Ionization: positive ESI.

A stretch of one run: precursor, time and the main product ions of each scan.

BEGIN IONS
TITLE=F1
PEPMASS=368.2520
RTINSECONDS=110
91.057 100
105.073 79
115.058 47
129.072 62
141.075 49
153.073 52
166.083 34
167.095 37
169.108 39
178.077 36
183.120 53
222.102 35
287.859 38
289.847 53
END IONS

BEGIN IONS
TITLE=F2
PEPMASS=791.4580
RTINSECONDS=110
70.069 22
84.048 50
84.084 37
102.059 73
136.080 56
154.127 100
199.150 83
595.335 19
607.822 27
608.320 35
653.383 19
758.395 24
782.957 20
791.459 51
END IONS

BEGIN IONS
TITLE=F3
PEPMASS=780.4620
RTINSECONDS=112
70.069 19
84.048 11
84.084 16
102.058 9
115.091 34
136.079 42
153.144 18
154.128 66
198.130 13
199.149 100
200.150 14
226.125 37
247.116 11
310.187 15
END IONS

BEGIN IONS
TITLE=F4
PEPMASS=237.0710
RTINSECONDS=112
91.059 29
109.083 17
116.068 20
119.075 28
125.107 33
128.060 32
129.072 21
132.083 39
132.909 29
150.088 25
167.084 23
179.066 94
206.081 100
207.088 31
END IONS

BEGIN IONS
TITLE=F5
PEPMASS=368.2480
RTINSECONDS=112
91.057 78
105.074 45
128.064 35
129.074 78
131.092 33
142.049 56
142.080 40
155.089 30
157.113 30
165.077 44
167.090 74
169.106 59
171.122 35
287.854 100
END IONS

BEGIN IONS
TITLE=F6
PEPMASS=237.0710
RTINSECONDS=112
115.056 15
118.071 21
121.078 36
128.056 17
132.908 22
133.922 17
136.897 15
152.051 29
152.063 30
152.097 14
179.068 100
206.075 57
206.100 16
207.084 13
END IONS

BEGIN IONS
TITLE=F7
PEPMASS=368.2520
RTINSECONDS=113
81.073 26
91.058 100
95.052 22
103.058 23
105.076 27
117.073 29
128.066 27
131.088 48
141.076 24
142.053 64
143.090 34
167.089 54
181.108 31
183.124 32
END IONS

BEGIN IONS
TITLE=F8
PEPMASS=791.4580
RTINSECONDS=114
84.047 80
84.085 82
86.099 30
102.057 81
107.085 20
136.080 62
154.128 100
199.149 95
226.123 34
496.264 19
563.294 19
595.318 19
607.821 71
608.338 26
END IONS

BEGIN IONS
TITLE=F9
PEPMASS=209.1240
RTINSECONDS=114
77.041 22
107.053 100
115.058 83
116.053 21
117.063 37
128.057 15
135.088 18
140.058 18
142.073 29
143.063 42
155.065 21
168.073 38
169.081 29
183.097 20
END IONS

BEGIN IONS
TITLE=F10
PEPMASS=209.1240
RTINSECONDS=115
107.052 100
115.058 41
116.060 12
117.058 29
142.057 20
142.071 35
143.064 23
155.070 18
168.075 22
169.081 14
182.091 16
183.095 28
194.078 17
195.081 15
END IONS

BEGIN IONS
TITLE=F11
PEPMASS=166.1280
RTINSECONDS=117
79.059 12
80.051 14
81.060 13
93.060 9
94.067 100
95.074 10
96.083 12
96.964 10
108.085 54
109.079 13
115.058 19
120.086 10
122.102 21
152.064 11
END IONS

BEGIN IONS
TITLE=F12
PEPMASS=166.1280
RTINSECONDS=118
53.040 17
79.058 15
80.053 36
81.061 16
92.052 32
94.067 100
95.074 18
96.082 26
107.079 21
108.084 91
122.102 57
140.055 17
152.066 31
164.064 22
END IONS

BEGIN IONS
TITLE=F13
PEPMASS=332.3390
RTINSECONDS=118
240.274 100
241.277 14
332.337 11
END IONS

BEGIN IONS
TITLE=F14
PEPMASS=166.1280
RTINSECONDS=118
80.056 44
81.064 12
93.062 12
94.068 68
95.072 11
96.080 11
96.965 10
108.086 100
115.058 10
121.093 12
122.100 57
136.081 9
140.059 10
141.051 16
END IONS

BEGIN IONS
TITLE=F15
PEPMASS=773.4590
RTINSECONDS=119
70.069 13
84.049 6
102.059 8
115.091 17
136.080 26
140.112 33
141.116 6
185.134 100
186.135 11
198.132 6
226.126 20
247.115 6
296.166 9
534.404 15
END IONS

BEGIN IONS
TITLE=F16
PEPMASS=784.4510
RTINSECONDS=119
70.069 19
84.048 38
102.057 57
115.088 9
136.082 30
140.112 79
141.116 11
185.134 100
186.137 8
226.126 19
482.241 18
543.285 9
595.340 19
596.340 10
END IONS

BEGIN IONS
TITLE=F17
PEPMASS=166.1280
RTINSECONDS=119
79.055 15
80.055 39
91.058 15
93.057 28
94.068 52
95.072 27
96.084 15
108.084 100
122.100 34
124.115 14
141.069 12
152.068 13
153.076 9
164.067 12
END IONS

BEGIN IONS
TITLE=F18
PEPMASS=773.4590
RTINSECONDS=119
70.069 12
84.047 9
86.101 7
102.058 6
115.089 22
136.080 30
140.113 44
167.122 5
185.134 100
186.137 10
198.129 9
226.125 27
249.165 6
534.402 19
END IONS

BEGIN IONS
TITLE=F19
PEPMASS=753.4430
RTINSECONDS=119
84.048 38
102.058 54
135.086 15
140.109 52
181.104 15
185.134 100
196.146 10
209.128 10
212.239 16
504.223 13
553.293 19
562.307 12
730.913 14
732.487 10
END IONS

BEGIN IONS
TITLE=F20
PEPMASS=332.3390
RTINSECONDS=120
164.086 6
184.095 4
202.081 4
216.078 6
230.884 5
235.906 4
240.273 100
241.281 21
242.278 6
258.900 6
276.896 4
278.889 17
317.170 5
332.339 10
END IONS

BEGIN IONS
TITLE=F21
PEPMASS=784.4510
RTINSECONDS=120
70.067 22
84.048 44
102.059 50
136.082 32
140.111 100
167.115 12
185.135 75
186.137 11
226.127 18
296.169 14
482.238 21
595.341 14
758.390 11
784.452 13
END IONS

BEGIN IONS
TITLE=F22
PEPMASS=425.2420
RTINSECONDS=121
91.052 15
118.093 11
145.109 27
156.085 15
170.053 23
181.000 15
209.999 30
213.100 12
213.108 12
243.059 12
259.095 34
291.073 48
407.230 13
425.241 100
END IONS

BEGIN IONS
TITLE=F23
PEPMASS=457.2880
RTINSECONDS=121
81.079 6
86.101 8
91.061 21
110.072 7
117.072 5
132.106 8
134.093 8
146.067 6
180.081 6
181.101 10
212.142 7
215.090 5
251.145 5
457.287 100
END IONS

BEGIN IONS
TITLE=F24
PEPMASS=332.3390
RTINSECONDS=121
91.058 100
92.062 6
120.070 3
136.066 14
240.277 19
241.278 3
276.907 4
278.896 10
END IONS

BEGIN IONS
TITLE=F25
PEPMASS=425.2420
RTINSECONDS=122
140.977 11
152.143 21
162.093 12
175.080 14
180.993 28
241.093 12
259.102 52
265.023 15
268.130 15
276.134 13
291.072 39
407.222 23
407.244 12
425.238 100
END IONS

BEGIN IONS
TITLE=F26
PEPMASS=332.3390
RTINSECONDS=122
91.058 100
92.061 8
93.072 3
106.054 3
136.066 28
240.278 20
278.895 4
END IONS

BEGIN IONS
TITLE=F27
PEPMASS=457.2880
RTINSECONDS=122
145.102 2
169.105 2
182.089 3
188.082 4
203.058 18
237.068 2
252.830 2
276.209 2
277.207 3
295.231 5
337.243 3
340.410 2
366.288 2
457.284 100
END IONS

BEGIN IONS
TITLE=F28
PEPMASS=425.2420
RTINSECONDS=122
98.065 40
112.077 54
144.087 55
145.086 39
213.100 38
216.031 48
236.016 38
241.092 39
258.091 80
259.100 95
295.808 44
311.160 65
336.133 37
407.229 100
END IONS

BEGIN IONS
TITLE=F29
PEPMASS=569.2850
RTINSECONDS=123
91.060 6
135.083 20
136.087 5
201.044 19
202.043 5
203.057 26
359.173 5
379.181 33
389.218 11
391.233 52
392.243 6
470.254 5
477.775 6
569.286 100
END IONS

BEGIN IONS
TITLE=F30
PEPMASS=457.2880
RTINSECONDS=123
70.069 2
80.057 2
91.057 2
95.055 2
128.066 2
135.086 2
172.094 2
182.110 2
203.060 11
310.252 2
316.197 3
337.241 2
455.134 2
457.288 100
END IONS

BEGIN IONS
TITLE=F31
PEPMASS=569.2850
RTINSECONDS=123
107.053 4
129.076 5
136.067 5
136.091 11
182.115 5
185.059 5
201.042 16
203.056 12
295.170 4
323.173 4
379.184 42
391.235 56
392.233 16
569.293 100
END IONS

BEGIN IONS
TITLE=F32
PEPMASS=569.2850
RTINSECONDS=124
86.101 21
95.064 44
135.090 27
154.088 17
161.102 16
292.981 16
379.180 20
380.187 13
389.213 11
391.230 65
392.124 16
392.228 36
550.423 13
569.277 100
END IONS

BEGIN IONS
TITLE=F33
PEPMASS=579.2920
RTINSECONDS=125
138.057 30
182.124 5
188.076 7
217.103 3
234.131 6
235.113 26
238.112 6
335.166 55
336.171 12
382.182 21
432.222 100
432.271 3
433.228 13
579.293 29
END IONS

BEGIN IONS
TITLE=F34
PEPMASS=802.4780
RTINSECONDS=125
70.068 31
102.058 12
115.091 22
136.082 32
152.115 12
153.141 12
154.129 63
198.132 13
199.148 100
226.124 44
227.140 10
389.193 11
620.370 11
687.312 11
END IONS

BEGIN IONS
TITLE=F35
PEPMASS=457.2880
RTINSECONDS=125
84.082 8
105.074 14
130.065 10
157.105 10
184.134 10
188.081 10
195.125 9
206.114 9
212.101 23
242.151 9
296.785 12
303.278 10
403.965 9
457.289 100
END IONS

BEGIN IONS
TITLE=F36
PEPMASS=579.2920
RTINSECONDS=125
92.068 4
138.057 19
182.120 7
188.073 17
217.101 4
235.112 31
238.112 7
285.131 9
335.165 62
336.173 10
382.181 19
432.220 100
433.223 13
579.290 29
END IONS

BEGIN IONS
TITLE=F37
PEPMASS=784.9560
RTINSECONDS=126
70.070 22
84.050 29
102.058 62
136.079 48
137.084 16
140.114 86
183.150 27
185.136 100
448.232 22
535.780 22
580.360 25
586.318 23
647.392 19
783.374 26
END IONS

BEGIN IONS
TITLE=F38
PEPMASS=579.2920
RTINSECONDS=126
138.060 12
155.085 5
188.075 7
192.108 5
235.111 38
333.368 5
335.166 83
336.171 14
382.180 11
383.186 5
432.220 100
433.224 12
463.711 7
579.292 39
END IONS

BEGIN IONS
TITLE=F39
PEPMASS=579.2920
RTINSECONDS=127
124.078 4
138.056 21
164.120 5
188.069 6
217.105 6
235.111 29
236.121 4
238.111 5
335.168 58
336.174 14
382.188 21
432.222 100
433.224 15
579.295 33
END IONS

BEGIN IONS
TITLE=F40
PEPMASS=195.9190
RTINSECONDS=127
72.941 36
72.986 23
91.070 24
113.961 29
115.057 38
120.956 24
127.058 36
128.063 36
138.955 88
141.077 46
152.067 100
154.093 28
161.081 23
182.066 33
END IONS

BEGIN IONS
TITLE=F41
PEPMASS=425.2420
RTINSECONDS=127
117.070 6
147.048 14
156.086 6
163.041 8
167.068 21
177.083 8
195.056 10
231.130 12
259.102 30
259.131 6
289.852 13
347.822 8
407.230 11
425.244 100
END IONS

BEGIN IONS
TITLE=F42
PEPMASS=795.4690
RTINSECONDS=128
70.068 18
84.046 8
86.100 12
115.090 22
136.079 22
140.111 56
167.121 8
185.134 100
186.136 9
198.132 8
226.125 26
247.120 9
296.170 7
620.319 11
END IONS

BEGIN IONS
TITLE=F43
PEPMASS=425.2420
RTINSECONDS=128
79.056 6
119.096 5
130.074 9
149.063 12
167.070 12
205.127 7
217.123 6
259.098 36
259.136 6
260.110 15
313.180 12
348.829 5
407.224 12
425.240 100
END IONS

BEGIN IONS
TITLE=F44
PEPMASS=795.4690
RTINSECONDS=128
70.069 15
84.049 7
86.101 8
102.059 9
115.091 34
136.080 21
140.112 46
185.133 100
198.129 12
226.126 38
247.114 11
249.165 6
296.166 10
578.431 8
END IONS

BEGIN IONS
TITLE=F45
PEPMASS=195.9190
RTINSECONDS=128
70.067 15
91.059 54
102.941 14
115.062 21
116.059 21
128.065 53
129.073 17
138.957 100
151.091 19
152.074 34
154.074 35
165.072 18
167.079 12
181.070 16
END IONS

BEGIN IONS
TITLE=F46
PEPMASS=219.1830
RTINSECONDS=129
91.058 81
93.074 29
103.059 37
105.075 89
119.091 100
121.105 53
128.066 34
131.091 29
133.103 42
145.101 25
161.134 27
203.147 71
204.155 27
219.181 25
END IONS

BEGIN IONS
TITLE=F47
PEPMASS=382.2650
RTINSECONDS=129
91.056 68
97.107 35
105.076 33
115.055 34
117.075 42
128.066 45
129.074 100
131.090 97
141.073 49
142.056 35
155.089 35
167.077 57
169.108 38
289.848 84
END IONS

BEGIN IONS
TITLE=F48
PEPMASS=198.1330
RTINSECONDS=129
70.070 6
72.942 11
78.990 12
91.058 100
99.931 7
115.061 9
120.958 23
127.060 8
128.067 6
129.061 6
131.091 11
138.956 32
152.065 6
169.099 7
END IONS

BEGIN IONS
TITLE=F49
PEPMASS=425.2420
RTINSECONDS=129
81.072 12
140.975 8
156.093 9
163.078 10
165.079 9
171.015 12
195.098 18
196.987 16
203.074 10
259.106 39
280.189 8
326.113 9
347.830 8
425.242 100
END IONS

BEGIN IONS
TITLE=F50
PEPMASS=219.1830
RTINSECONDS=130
79.060 28
91.057 44
103.056 22
105.074 55
115.056 35
119.090 55
121.104 27
128.065 24
129.074 34
131.090 37
133.104 54
145.104 42
203.148 100
219.183 24
END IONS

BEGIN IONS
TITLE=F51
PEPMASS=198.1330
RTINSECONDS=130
71.933 6
72.940 15
81.076 8
90.955 9
91.058 100
92.063 14
127.057 17
128.065 22
129.070 8
138.957 33
151.063 9
156.974 7
165.076 7
167.072 8
END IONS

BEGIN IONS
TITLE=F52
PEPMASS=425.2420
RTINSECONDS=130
69.047 15
95.091 16
136.072 21
149.063 25
197.128 25
223.008 18
241.086 15
249.019 16
254.039 28
259.101 80
305.086 49
347.824 16
407.223 22
425.240 100
END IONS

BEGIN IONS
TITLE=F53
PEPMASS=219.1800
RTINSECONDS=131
91.059 84
93.073 27
105.075 66
115.058 33
117.073 39
119.090 100
121.105 30
128.066 35
130.081 25
133.106 76
145.105 41
161.098 27
203.150 83
219.181 38
END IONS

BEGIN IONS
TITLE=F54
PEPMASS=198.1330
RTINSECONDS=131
72.941 9
82.986 10
91.058 100
92.063 7
105.079 11
115.059 13
127.059 18
128.063 7
130.066 22
138.961 22
153.079 8
154.081 5
155.090 6
167.080 6
END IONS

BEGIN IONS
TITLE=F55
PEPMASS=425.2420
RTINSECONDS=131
86.103 15
91.057 15
95.089 15
196.984 22
217.126 21
223.008 19
259.103 39
260.098 12
291.152 14
305.091 22
320.194 19
365.815 12
367.209 24
425.243 100
END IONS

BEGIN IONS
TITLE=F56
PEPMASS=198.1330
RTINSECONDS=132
71.932 17
72.939 17
80.054 17
91.057 100
112.907 18
115.061 17
120.954 13
128.063 15
129.070 12
138.956 60
142.091 16
156.083 13
157.073 19
165.070 17
END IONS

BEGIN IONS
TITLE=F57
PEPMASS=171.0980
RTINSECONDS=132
77.042 40
91.058 20
102.052 14
103.058 100
104.055 50
115.058 44
116.056 26
117.074 12
128.053 16
130.068 22
143.079 10
144.086 14
156.074 8
171.097 59
END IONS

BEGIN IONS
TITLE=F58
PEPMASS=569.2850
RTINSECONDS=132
116.054 6
169.054 10
203.048 10
203.057 6
210.893 6
295.163 12
295.174 15
295.186 14
296.183 10
389.219 43
391.232 33
421.155 9
457.287 10
569.286 100
END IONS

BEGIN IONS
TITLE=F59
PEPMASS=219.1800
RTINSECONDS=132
91.057 74
93.074 23
105.074 58
115.061 17
117.074 30
119.089 68
121.105 27
128.057 24
129.072 17
131.092 20
133.104 36
145.130 19
188.127 20
203.150 100
END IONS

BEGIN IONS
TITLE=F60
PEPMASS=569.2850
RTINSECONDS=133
138.036 12
147.044 30
203.057 17
241.092 16
295.176 35
300.214 14
389.211 28
390.230 10
391.210 10
391.240 40
392.229 10
407.225 15
421.152 19
569.291 100
END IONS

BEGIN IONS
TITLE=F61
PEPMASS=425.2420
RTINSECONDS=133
141.974 8
155.130 10
208.978 17
208.990 18
208.995 8
211.005 14
214.045 8
231.000 9
241.153 21
259.099 53
305.078 23
356.174 11
365.842 8
425.238 100
END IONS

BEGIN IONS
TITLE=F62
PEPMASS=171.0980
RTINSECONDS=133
77.041 23
89.042 8
91.058 26
103.058 100
104.054 54
115.059 31
116.054 23
130.069 15
143.076 13
144.086 12
155.065 9
156.071 8
169.076 11
171.097 67
END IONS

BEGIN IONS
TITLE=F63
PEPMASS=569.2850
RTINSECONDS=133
128.043 13
129.070 14
186.138 16
203.062 40
243.108 36
288.059 18
295.172 39
368.175 13
389.214 39
390.082 41
391.229 100
421.134 33
421.155 86
457.287 29
END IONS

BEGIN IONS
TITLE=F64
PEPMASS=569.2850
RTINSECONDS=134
147.043 25
203.059 29
295.172 27
306.996 32
348.066 35
389.217 33
390.087 69
391.076 16
391.233 78
392.071 25
392.230 17
421.161 28
457.292 18
569.283 100
END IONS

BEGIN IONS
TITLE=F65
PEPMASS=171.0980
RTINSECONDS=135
77.042 21
91.060 14
92.059 13
103.059 71
104.055 100
115.051 18
115.062 35
116.051 14
116.064 14
117.074 30
130.070 23
143.078 21
144.087 15
171.099 40
END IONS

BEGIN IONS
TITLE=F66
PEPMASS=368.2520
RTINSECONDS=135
91.059 100
105.075 48
117.073 40
128.066 41
129.073 56
131.090 34
141.077 37
142.082 42
153.074 28
154.078 33
155.092 30
166.081 33
183.121 30
287.855 83
END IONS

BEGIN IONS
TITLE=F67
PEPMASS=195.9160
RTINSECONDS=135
72.941 41
91.059 73
115.059 52
116.082 42
121.079 25
127.059 43
128.066 100
129.070 27
138.958 69
142.076 35
167.081 29
168.075 18
183.094 78
184.092 25
END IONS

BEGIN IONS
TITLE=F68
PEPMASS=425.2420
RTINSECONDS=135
95.091 34
141.989 10
163.073 12
211.000 18
219.008 10
223.005 21
235.011 10
237.021 20
259.106 64
305.090 41
323.099 21
392.141 16
407.221 13
425.241 100
END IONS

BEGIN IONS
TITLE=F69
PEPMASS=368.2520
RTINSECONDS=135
79.057 56
91.059 91
105.073 100
115.059 51
117.076 54
128.068 93
129.074 59
131.089 82
141.075 51
143.091 52
155.092 55
157.106 55
167.089 53
169.106 57
END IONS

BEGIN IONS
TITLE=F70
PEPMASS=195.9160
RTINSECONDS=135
91.058 86
115.058 51
116.062 33
121.081 70
122.088 18
127.058 46
128.066 100
129.073 41
138.952 63
141.074 22
152.070 20
166.080 19
181.100 18
183.098 43
END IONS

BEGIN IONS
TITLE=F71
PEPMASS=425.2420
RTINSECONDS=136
149.059 5
163.037 3
163.080 3
235.007 3
245.122 5
246.131 4
247.135 3
259.103 49
260.102 4
287.081 5
305.083 18
369.060 3
407.228 10
425.238 100
END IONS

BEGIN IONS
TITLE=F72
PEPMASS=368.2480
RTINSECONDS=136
91.058 96
105.074 56
115.059 61
117.073 43
128.064 78
129.074 100
131.090 81
141.074 50
142.083 34
143.089 45
155.090 57
167.091 48
169.105 54
181.104 36
END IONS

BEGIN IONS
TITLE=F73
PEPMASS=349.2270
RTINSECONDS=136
91.058 64
105.075 34
128.067 43
129.074 58
141.074 65
153.075 58
155.090 76
165.074 68
166.083 45
167.090 100
169.105 50
181.107 55
193.107 38
209.138 32
END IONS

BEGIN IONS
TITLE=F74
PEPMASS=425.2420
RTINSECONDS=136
95.089 6
147.045 3
149.064 3
217.123 4
241.087 5
245.122 3
259.101 50
259.136 5
260.107 4
305.085 9
313.182 5
407.225 16
408.224 3
425.241 100
END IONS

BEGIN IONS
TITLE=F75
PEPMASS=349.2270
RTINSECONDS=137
91.059 56
117.073 45
128.067 48
129.074 97
141.075 100
154.082 47
155.091 90
165.077 41
166.083 63
167.090 96
169.106 43
179.091 49
181.106 61
195.121 62
END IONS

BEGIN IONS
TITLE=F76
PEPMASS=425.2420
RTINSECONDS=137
149.063 7
163.043 3
217.126 3
245.120 3
246.126 5
259.101 46
259.137 3
260.100 3
261.103 2
313.186 4
389.216 2
407.226 13
408.228 2
425.239 100
END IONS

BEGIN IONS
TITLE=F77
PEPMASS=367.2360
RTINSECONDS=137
91.058 85
105.074 66
115.059 34
117.074 61
128.066 53
129.074 100
131.091 55
141.075 57
142.081 32
143.089 42
155.091 46
167.091 49
169.106 34
181.107 40
END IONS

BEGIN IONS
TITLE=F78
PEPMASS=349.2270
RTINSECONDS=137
91.058 76
128.066 61
129.073 96
141.074 74
143.090 62
153.075 65
155.089 100
165.074 55
166.082 64
167.090 98
169.106 55
179.091 56
181.107 73
209.139 51
END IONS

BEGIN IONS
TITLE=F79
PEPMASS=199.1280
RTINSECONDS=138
80.053 17
81.045 17
91.059 42
115.057 49
117.069 19
121.081 45
127.059 35
128.065 100
129.076 63
143.076 15
156.083 14
167.077 31
183.096 68
199.130 35
END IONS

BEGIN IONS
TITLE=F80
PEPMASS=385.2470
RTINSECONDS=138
91.058 80
97.105 31
105.075 27
115.058 30
117.073 61
128.067 38
129.074 100
131.090 73
141.075 33
143.091 45
155.091 26
157.104 27
165.074 26
167.091 32
END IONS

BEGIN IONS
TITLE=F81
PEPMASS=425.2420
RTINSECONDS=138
149.062 7
163.041 3
217.129 4
245.126 4
246.129 2
257.125 2
259.101 64
259.136 5
260.106 5
313.186 4
389.215 3
407.231 16
408.230 3
425.241 100
END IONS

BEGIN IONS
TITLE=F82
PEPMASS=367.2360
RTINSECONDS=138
91.058 100
105.074 53
115.058 33
117.074 51
128.066 64
129.074 74
131.090 56
141.074 41
143.090 51
145.105 30
155.089 43
157.106 31
167.091 40
181.106 36
END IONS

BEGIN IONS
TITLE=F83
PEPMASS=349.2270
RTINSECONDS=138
91.058 57
128.067 71
129.074 95
141.075 85
153.075 60
155.090 78
165.074 69
166.083 39
167.091 100
169.105 73
179.091 62
181.107 60
193.105 53
195.124 44
END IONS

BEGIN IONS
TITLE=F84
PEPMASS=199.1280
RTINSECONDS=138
80.053 19
91.058 100
105.076 14
107.056 17
115.059 60
121.081 47
127.059 30
128.067 89
129.075 30
141.071 13
143.078 23
183.098 47
184.104 29
199.124 26
END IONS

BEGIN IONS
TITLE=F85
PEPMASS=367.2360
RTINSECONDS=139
91.058 98
105.073 55
115.057 40
117.074 61
128.066 44
129.074 100
131.089 75
141.074 60
143.090 57
153.076 36
155.090 61
165.075 37
167.090 41
169.106 37
END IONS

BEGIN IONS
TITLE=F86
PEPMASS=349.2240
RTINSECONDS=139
91.059 57
128.066 69
129.073 66
141.075 62
153.076 42
154.082 44
155.090 100
165.075 71
167.090 97
169.105 56
179.090 56
181.108 74
183.122 45
209.137 54
END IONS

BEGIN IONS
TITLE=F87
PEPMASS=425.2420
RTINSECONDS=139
149.060 4
163.042 3
163.078 4
171.908 5
241.094 3
245.119 3
246.132 5
259.102 48
260.106 4
260.142 3
313.190 3
389.215 3
407.228 10
425.241 100
END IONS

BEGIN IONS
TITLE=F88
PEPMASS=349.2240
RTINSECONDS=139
91.057 48
115.057 60
128.067 49
129.073 86
141.074 100
153.075 49
155.092 56
165.076 43
167.089 70
169.106 47
179.092 47
181.106 44
182.110 37
195.123 46
END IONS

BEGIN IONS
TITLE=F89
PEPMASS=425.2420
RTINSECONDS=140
147.055 3
163.045 4
173.096 4
199.111 3
209.127 4
217.131 3
245.125 7
246.127 4
259.100 44
260.101 3
313.181 3
407.229 11
408.229 7
425.238 100
END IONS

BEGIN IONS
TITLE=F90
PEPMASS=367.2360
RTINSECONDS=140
91.058 78
105.073 100
117.075 43
128.065 65
129.073 92
131.091 71
141.075 65
143.090 61
145.108 44
155.092 65
157.105 52
167.090 49
179.090 57
181.105 44
END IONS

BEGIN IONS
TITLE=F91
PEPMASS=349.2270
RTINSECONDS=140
105.074 59
115.059 67
128.063 53
129.075 100
141.074 94
143.090 54
153.076 60
155.091 75
165.076 47
166.083 46
167.091 79
169.108 63
193.106 53
207.122 63
END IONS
